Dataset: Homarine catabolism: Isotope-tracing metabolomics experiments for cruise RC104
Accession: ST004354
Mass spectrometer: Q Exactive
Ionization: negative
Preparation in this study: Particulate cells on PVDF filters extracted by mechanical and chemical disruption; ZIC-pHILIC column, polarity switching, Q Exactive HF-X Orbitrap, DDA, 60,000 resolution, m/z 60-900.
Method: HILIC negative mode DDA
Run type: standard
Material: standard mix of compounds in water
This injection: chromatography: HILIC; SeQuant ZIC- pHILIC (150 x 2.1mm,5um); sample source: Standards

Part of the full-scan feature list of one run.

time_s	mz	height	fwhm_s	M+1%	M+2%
786	121.0284	3.3e4	19	-	-
786	172.0620	2.3e4	34	-	-
786	103.0025	2.0e4	27	-	-
786	100.9449	1.2e4	11	-	-
787	103.9977	3.1e4	61	-	-
787	112.0392	1.6e4	90	-	-
787	160.9485	1.1e4	19	-	-
788	61.0170	5.9e4	7	-	-
788	212.0172	2.9e4	14	-	-
788	121.0032	1.1e4	8	-	-
790	131.0352	6.7e4	5	-	-
790	157.0511	6.5e4	5	-	-
790	118.0399	6.5e4	6	-	-
790	171.0669	6.3e4	6	-	-
790	159.0667	5.9e4	5	-	-
790	124.0505	5.9e4	6	-	-
790	133.0509	5.8e4	10	-	-
790	150.0663	5.6e4	16	-	-
790	175.0618	3.8e4	16	-	-
790	156.0558	2.5e4	5	-	-
790	220.9704	2.5e4	15	-	-
790	119.0604	2.5e4	12	-	-
790	133.0397	2.4e4	4	-	-
790	216.0886	1.7e4	26	-	-
790	140.0456	1.6e4	8	-	-
790	316.9012	1.3e4	6	-	-
790	61.0093	1.3e4	19	-	-
790	135.0302	1.2e4	20	-	-
790	139.0503	1.2e4	19	-	-
791	61.0361	3.8e4	21	-	-
791	133.0132	2.6e4	21	-	-
791	200.9532	1.3e4	58	-	-
791	288.9088	1.1e4	11	-	-
794	139.9745	1.1e4	18	-	-
794	90.9646	1.0e4	15	-	-
795	187.9581	1.5e4	12	-	-
795	212.0258	1.5e4	85	-	-
795	311.8964	1.4e4	6	-	-
796	131.0352	5.5e4	6	-	-
796	161.0825	1.3e4	18	-	-
